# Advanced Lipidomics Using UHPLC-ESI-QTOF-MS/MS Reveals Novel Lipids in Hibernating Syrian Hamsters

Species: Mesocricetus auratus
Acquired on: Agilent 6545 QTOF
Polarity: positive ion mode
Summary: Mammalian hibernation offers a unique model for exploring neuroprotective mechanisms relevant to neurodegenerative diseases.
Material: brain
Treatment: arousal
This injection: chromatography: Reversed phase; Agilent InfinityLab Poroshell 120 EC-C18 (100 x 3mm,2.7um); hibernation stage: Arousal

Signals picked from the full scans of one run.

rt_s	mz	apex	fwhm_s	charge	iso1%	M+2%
41	327.080	9.1e4	3	1	12	-
42	305.098	5.1e4	4	1	12	-
43	130.050	4.0e5	4	1	5	-
43	148.061	1.5e5	4	1	5	-
43	196.061	6.3e4	4	-	-	-
43	102.055	5.2e4	4	-	-	-
43	292.103	2.4e4	4	-	-	-
43	275.053	2.3e4	3	-	-	-
43	147.076	1.9e4	6	-	-	-
43	113.000	1.2e4	3	-	-	-
43	129.066	1.2e4	3	-	-	-
43	248.113	9.7e3	4	-	-	-
43	358.126	9.3e3	4	-	-	-
43	276.144	8.5e3	6	-	-	-
43	291.128	7.4e3	3	-	-	-
43	296.149	7.3e3	3	-	-	-
44	132.077	9.1e5	4	-	-	-
44	162.113	2.0e5	5	-	-	-
44	104.071	2.5e4	4	-	-	-
44	258.110	1.6e4	3	-	-	-
44	160.133	8.0e3	6	-	-	-
44	134.045	7.8e3	4	-	-	-
44	204.123	7.2e3	5	-	-	-
44	146.117	6.8e3	5	-	-	-
45	243.183	8.6e4	3	-	-	-
45	126.022	4.4e4	3	-	-	-
45	245.180	2.7e4	3	-	-	-
45	136.048	2.5e4	3	-	-	-
45	154.059	1.8e4	3	-	-	-
45	307.044	1.3e4	4	-	-	-
45	102.092	1.2e4	6	-	-	-
45	432.280	1.1e4	6	1	14	-
45	476.307	9.8e3	6	1	26	-
45	520.333	9.5e3	6	1	24	-
45	185.960	7.9e3	3	-	-	-
45	564.359	7.8e3	6	-	-	-
46	104.108	7.8e6	6	1	5	-
46	221.186	8.2e4	4	1	10	-
46	134.118	7.3e4	5	1	6	-
46	170.033	3.6e4	4	-	-	-
46	453.209	3.0e4	3	1	24	-
46	497.236	2.6e4	4	-	-	-
46	365.157	2.6e4	3	1	15	-
46	207.206	2.2e4	3	-	-	-
46	321.131	1.4e4	4	-	-	-
46	136.940	1.4e4	4	-	-	-
46	207.014	1.4e4	3	-	-	-
46	162.149	1.3e4	3	-	-	-
46	207.989	1.2e4	3	-	-	-
46	116.071	9.6e3	6	-	-	-
46	191.040	9.2e3	4	-	-	-
46	176.040	8.1e3	3	-	-	-
47	137.046	5.2e4	6	1	7	-
47	253.209	1.6e4	4	-	-	-
47	222.988	1.2e4	4	-	-	-
47	156.042	1.1e4	6	1	8	-
48	123.055	2.3e4	4	-	-	-
49	252.159	5.7e4	4	1	16	-
49	250.144	2.6e4	5	1	19	-
49	120.081	2.0e4	5	1	8	-
49	202.180	7.3e3	4	-	-	-
49	166.086	6.9e3	5	-	-	-
51	331.117	3.2e4	4	1	17	-
51	293.161	2.6e4	4	-	-	-
51	351.214	2.3e4	4	1	18	-
52	215.139	8.2e3	4	-	-	-
52	303.192	7.0e3	3	-	-	-
52	292.191	6.8e3	5	-	-	-
53	184.073	3.6e4	20	-	-	-
53	316.212	8.8e3	5	-	-	-
53	407.183	7.8e3	6	1	24	-
53	217.155	7.1e3	4	-	-	-
55	294.206	7.0e3	5	-	-	-
61	175.119	6.6e4	30	-	-	-
65	473.266	1.0e6	4	1	26	4
65	415.212	1.4e5	4	1	23	5
65	432.238	5.8e4	4	1	24	4
65	119.090	2.5e4	209	1	11	-
65	489.296	7.2e3	4	1	31	-
70	371.290	7.3e3	6	1	22	-
73	156.077	9.5e3	43	-	-	-
73	110.071	7.8e3	42	-	-	-
76	304.300	1.0e4	7	1	23	-
76	148.097	7.6e3	164	-	-	-
76	303.232	6.8e3	9	1	21	-
83	297.242	1.6e4	6	1	20	-
83	355.296	1.2e4	6	1	22	-
84	279.232	1.3e4	5	1	20	-
87	319.225	7.1e3	10	1	29	-
88	417.286	9.9e3	6	1	25	-
88	453.343	7.4e3	319	-	-	-
88	475.339	6.8e3	6	1	35	10
90	244.264	1.5e4	6	1	20	-
90	227.175	9.0e3	200	-	-	-
90	343.226	7.4e3	4	-	-	-
93	118.087	4.3e5	211	-	-	-
99	304.286	2.2e4	4	1	18	3
99	372.311	9.4e3	5	1	29	-
105	431.348	1.6e4	6	1	27	8
105	355.284	7.9e3	6	1	22	-
108	491.384	6.9e3	5	1	36	9
110	224.128	6.8e4	163	1	14	-
110	596.356	1.8e4	5	1	27	7
112	610.372	3.4e4	5	1	31	6
112	222.112	3.4e4	163	1	16	-
118	494.324	1.6e4	8	1	23	6
119	554.309	7.6e3	5	1	30	-
121	315.265	2.1e4	6	1	20	3
123	526.293	1.2e4	5	1	27	5
124	340.259	1.2e4	384	-	-	-
125	491.384	7.8e3	5	1	30	-
126	288.290	1.4e5	5	1	17	2
126	568.339	1.7e4	4	1	32	7
127	502.293	2.1e4	5	1	28	6
127	652.418	9.0e3	5	1	31	9
129	465.355	1.7e4	6	1	33	5
129	407.301	1.2e4	6	1	29	-
129	194.118	8.0e3	210	-	-	-
129	433.329	6.8e3	6	1	33	-
131	526.293	3.4e4	5	1	27	5
131	544.340	2.8e4	5	1	30	7
132	342.300	4.0e4	5	1	22	4
132	272.294	8.2e3	8	1	17	-
133	666.434	1.3e4	5	1	33	-
134	520.339	9.1e3	6	1	33	7
135	341.280	2.8e4	8	-	-	-
135	524.295	7.7e3	6	1	27	-
136	502.293	3.8e4	4	1	29	5
140	459.344	1.0e4	7	1	34	7
141	491.371	3.4e4	7	1	28	5
141	433.317	2.3e4	7	1	25	5
144	368.316	6.3e4	7	1	21	3
145	496.340	1.3e5	5	1	22	5
145	400.342	8.5e4	6	1	24	-
145	518.322	7.0e3	5	1	22	-
146	922.010	4.0e4	493	1	19	-
146	332.318	8.3e3	5	1	18	-
150	329.280	4.3e4	5	1	18	3
151	288.290	1.6e5	5	1	16	2
151	454.293	1.0e4	5	1	26	-
152	300.289	7.6e3	6	1	19	-
153	580.360	1.5e4	5	1	31	13
155	594.376	2.2e4	6	1	27	6
156	522.356	8.7e4	5	1	27	4
156	426.358	4.8e4	6	1	28	-
157	496.341	1.1e6	4	1	23	4
157	554.393	9.3e4	4	1	25	4
157	518.322	7.1e4	4	1	23	6
157	104.107	1.1e4	6	1	8	-
157	580.408	7.0e3	5	1	30	-
159	624.387	1.2e4	5	1	34	-
162	480.309	1.3e5	5	1	22	4
162	638.402	2.0e4	5	1	31	7
162	502.290	2.0e4	5	1	24	-
162	524.272	7.4e3	5	1	27	-
163	355.296	6.2e4	7	1	21	3
163	454.293	5.4e4	5	1	22	4
163	368.352	8.8e3	6	1	26	-
163	476.274	8.7e3	5	1	26	-
166	530.324	1.1e4	5	1	30	-
167	522.356	3.7e5	5	1	25	4
167	544.337	2.0e4	5	1	26	-
167	580.408	1.7e4	5	1	32	6
168	582.340	1.6e4	5	1	33	-
169	596.355	1.5e4	5	1	29	8
171	646.408	7.1e3	5	1	29	14
171	610.335	7.0e3	6	1	32	-
172	343.296	2.7e4	6	1	19	-
173	480.309	1.0e5	5	1	22	4
173	502.290	1.8e4	5	1	23	-
175	526.314	1.7e4	5	1	28	6
175	530.324	1.1e4	5	1	33	8
178	300.290	6.7e3	6	1	24	-
180	435.333	1.1e4	5	1	28	-
181	316.321	9.4e4	6	1	21	2
181	493.386	2.2e4	5	1	30	5
181	660.423	1.1e4	5	1	38	12
184	467.384	1.7e4	4	1	42	11
184	409.329	7.3e3	4	1	22	-
185	370.332	5.0e4	5	1	24	3
185	438.298	1.1e4	5	1	24	6
190	326.305	9.7e3	6	1	25	-
192	300.290	1.5e4	5	1	18	-
194	464.314	2.4e4	5	1	27	6
194	464.358	6.7e3	204	-	-	-
196	402.357	7.2e3	122	1	29	-
197	428.374	3.5e4	5	1	27	-
197	524.371	2.1e4	4	1	29	-
197	142.123	6.7e3	386	-	-	-
200	491.384	1.3e4	5	1	30	7
202	326.305	2.6e4	6	1	24	-
202	384.358	1.2e4	6	1	32	8
203	357.311	5.6e4	5	1	22	3
203	608.391	1.1e4	5	1	30	11
203	482.324	7.4e3	5	1	26	-
204	454.389	9.0e3	5	1	30	-
205	622.407	1.1e4	6	1	38	9
207	316.321	7.5e4	5	1	19	2
207	566.345	8.5e3	5	1	36	18
208	524.372	2.6e5	5	1	24	4
208	546.353	1.6e4	5	1	30	-
208	582.424	1.2e4	5	1	31	8
208	104.107	8.2e3	6	-	-	-
209	508.340	5.3e4	5	1	28	5
209	580.361	1.0e4	5	1	30	8
209	530.322	9.3e3	5	1	32	-
213	482.324	1.3e5	5	1	21	4
213	353.266	3.5e4	6	1	22	3
213	331.284	2.9e4	5	1	22	-
213	504.306	2.3e4	5	1	26	5
213	727.600	1.1e4	6	1	44	11
213	313.274	1.1e4	5	1	18	-
213	526.287	1.0e4	5	1	29	-
214	550.387	1.8e4	5	1	27	7
220	508.340	1.7e4	5	1	30	7
221	491.384	7.3e3	5	1	37	10
224	632.392	9.5e3	5	1	34	11
227	688.454	7.9e3	5	1	45	11
232	646.408	1.1e4	5	1	35	8
234	466.329	1.8e4	5	1	27	-
236	444.379	1.8e4	9	1	28	6
236	824.564	9.4e3	5	1	37	15
253	381.297	1.3e4	4	-	-	-
259	497.395	1.2e4	5	1	32	8
259	439.342	7.8e3	5	1	27	-
260	381.297	6.6e4	6	1	21	3
260	359.316	3.5e4	5	1	23	-
260	391.284	3.2e4	6	1	25	-
260	376.342	1.4e4	5	-	-	-
260	341.305	1.1e4	5	1	24	-
260	149.023	7.8e3	8	-	-	-
261	449.337	1.3e4	47	1	32	6
263	367.336	2.5e4	5	1	26	4
263	385.346	1.1e4	5	1	30	-
265	371.316	1.6e4	19	1	22	5
267	401.342	1.1e5	4	1	27	-
267	823.657	1.2e4	4	1	48	-
275	764.543	1.3e4	11	-	-	-
275	748.548	1.0e4	7	1	41	16
283	581.452	1.3e4	5	1	40	8
284	790.559	1.7e4	9	1	40	-
288	368.425	2.4e4	53	1	30	-
291	772.548	8.3e3	8	1	51	-
297	776.580	7.9e4	6	1	44	10
297	798.562	6.8e3	31	-	-	-
302	802.595	1.1e4	8	1	49	15
303	814.557	1.3e4	8	1	47	-
303	850.628	7.9e3	8	1	52	15
303	1065.041	7.8e3	6	2	107	-
303	1087.025	7.1e3	5	2	99	-
304	654.577	7.2e3	8	1	47	13
308	139.123	1.0e4	371	-	-	-
311	111.092	1.4e4	379	-	-	-
312	792.576	1.5e5	6	1	42	10
312	776.580	8.9e4	7	1	44	10
313	818.590	9.4e3	16	1	49	-
318	802.595	8.9e3	12	1	43	-
322	774.564	3.0e4	11	1	46	-
332	657.235	1.7e4	6	1	27	8
332	941.476	8.7e3	7	2	89	-
348	429.373	2.2e4	6	1	33	-
356	675.543	9.8e3	6	1	39	11
362	599.503	2.8e4	6	1	42	10
362	881.515	1.1e4	6	1	47	16
362	859.533	9.1e3	6	1	49	15
367	776.579	1.7e4	12	1	51	13
367	820.606	9.4e3	7	1	42	14
369	625.519	1.2e4	7	1	44	11
372	1568.863	8.3e3	6	1	71	36
372	1546.882	7.1e3	7	1	87	35
375	589.461	1.4e4	27	1	41	-
375	599.503	7.2e3	6	1	43	-
379	383.331	7.1e3	7	1	32	-
383	744.598	9.9e3	7	1	51	13
383	726.588	8.1e3	7	1	52	16
383	766.580	6.7e3	7	1	52	12
398	728.603	2.8e4	7	1	50	12
398	750.585	1.3e4	7	1	41	16
398	852.524	7.1e3	6	1	50	19
398	808.559	7.0e3	6	1	43	-
401	385.346	2.7e4	7	1	29	5
413	102.128	2.5e4	175	1	10	-
419	125.107	2.0e4	381	-	-	-
419	577.519	1.1e4	10	1	43	10
428	568.541	6.7e3	9	1	36	9
433	640.587	1.5e4	23	1	43	9
434	725.557	2.1e4	8	1	48	12
434	443.305	9.1e3	19	1	27	-
434	429.289	8.3e3	19	-	-	-
435	627.535	8.4e4	6	1	42	9
435	887.564	2.7e4	6	1	48	16
435	756.554	1.1e4	16	1	42	-
436	703.577	6.9e5	8	1	42	8
436	598.486	1.5e4	7	1	45	-
436	656.539	1.4e4	8	1	42	-
436	931.528	1.3e4	7	1	47	16
437	577.519	4.8e4	8	1	41	9
437	909.547	4.7e4	6	1	48	15
438	771.515	2.7e4	6	1	44	11
438	369.351	1.2e4	10	1	35	6
438	409.321	8.9e3	19	1	30	-
439	706.540	4.9e5	7	1	37	7
439	395.305	1.1e4	20	1	21	8
439	423.337	8.3e3	19	1	26	-
440	764.591	6.5e4	8	1	40	10
440	858.526	6.1e4	13	1	50	13
441	836.545	2.5e5	14	1	46	12
442	880.507	2.2e4	15	1	54	16
442	902.489	1.0e4	15	1	51	17
442	894.598	9.1e3	8	1	53	21
443	892.617	7.3e3	8	1	52	-
444	536.503	1.7e4	7	1	39	7
444	758.625	1.5e4	7	1	46	11
444	735.587	1.0e4	8	1	49	15
444	518.493	9.4e3	7	1	45	10
444	700.571	6.8e3	7	1	44	20
445	594.557	6.7e4	7	1	38	8
445	784.510	1.1e4	17	-	-	-
445	722.554	9.0e3	8	1	48	-
446	806.572	9.2e5	11	1	50	12
446	864.624	4.3e5	7	1	48	11
446	558.486	7.0e3	7	1	33	-
447	828.552	4.8e4	8	1	51	13
447	762.528	3.8e4	18	1	43	-
449	603.534	7.3e3	13	1	44	12
452	729.591	1.5e5	8	1	41	8
452	751.572	1.6e4	8	1	46	11
454	732.556	1.4e6	10	1	46	9
454	790.609	5.5e5	12	1	42	9
454	754.536	8.0e4	12	1	42	9
458	788.544	5.0e4	18	1	40	-
458	810.525	1.3e4	18	1	48	-
459	832.586	1.0e5	9	1	49	13
459	890.638	4.2e4	8	1	51	16
459	854.567	8.9e3	9	1	54	15
460	764.524	3.4e5	8	1	41	9
460	786.505	5.8e4	8	1	41	-
460	822.575	3.5e4	7	1	49	13
460	808.486	1.7e4	8	1	46	-
465	784.638	1.7e4	8	1	39	11
465	748.569	1.3e4	9	1	52	12
466	782.572	1.4e6	8	1	46	11
466	840.624	5.2e5	8	1	45	10
466	804.552	8.8e4	7	1	46	-
467	690.506	1.1e4	8	1	42	11
470	812.540	1.8e4	19	1	46	15
471	790.539	6.5e4	9	1	46	12
471	705.590	1.2e4	8	1	48	13
479	808.586	1.7e5	9	1	43	11
479	866.638	4.6e4	7	1	50	14
480	758.571	6.9e5	9	1	47	10
480	740.524	2.3e5	8	1	41	9
480	816.624	2.1e5	8	1	44	10
480	780.552	4.3e4	8	1	42	-
480	762.507	3.7e4	8	1	39	-
480	747.565	2.8e4	8	1	42	-
480	716.522	2.0e4	9	1	40	11
480	798.575	1.7e4	7	1	47	12
480	784.488	1.3e4	9	1	45	-
480	830.567	1.0e4	8	1	50	-
484	717.590	1.2e4	9	1	43	28
490	720.554	4.2e4	10	1	45	10
491	881.564	7.8e3	16	1	60	21
493	766.539	1.1e5	9	1	45	10
493	784.585	4.2e4	11	1	45	12
493	810.506	8.2e3	10	1	48	-
503	222.112	1.8e4	123	-	-	-
505	102.128	2.4e4	108	-	-	-
507	746.570	8.0e4	11	1	38	-
508	742.538	1.3e4	11	1	46	12
511	804.622	6.9e3	10	1	50	-
512	748.528	1.6e5	9	1	39	9
512	770.509	2.6e4	9	1	47	12
512	806.578	1.3e4	8	1	50	-
512	792.491	1.2e4	10	1	43	12
513	784.585	5.0e4	11	1	47	12
513	842.638	7.9e3	8	1	56	16
514	808.585	2.5e4	11	1	44	-
519	605.550	8.5e3	10	1	40	12
521	111.092	1.4e4	120	-	-	-
521	772.585	7.3e3	16	1	50	-
523	718.574	9.8e3	15	1	53	12
525	774.543	5.7e4	10	1	47	14
525	796.525	9.9e3	12	1	49	19
528	766.581	1.3e5	8	1	42	10
528	744.599	5.2e4	9	1	47	11
528	802.652	4.1e4	7	1	44	12
528	726.588	3.9e4	9	1	45	14
530	766.538	1.2e4	8	1	51	-
533	750.543	1.8e4	10	1	44	13
535	668.619	1.6e4	20	1	44	11
537	538.519	2.4e4	9	1	40	7
537	560.501	2.4e4	9	1	35	9
537	520.509	1.7e4	9	1	37	7
538	596.573	1.8e5	8	1	35	6
538	724.528	9.5e4	9	1	39	10
538	746.509	1.7e4	9	1	39	-
538	768.491	7.4e3	8	1	45	13
540	700.527	9.2e3	12	1	42	-
541	782.580	1.1e4	7	1	50	-
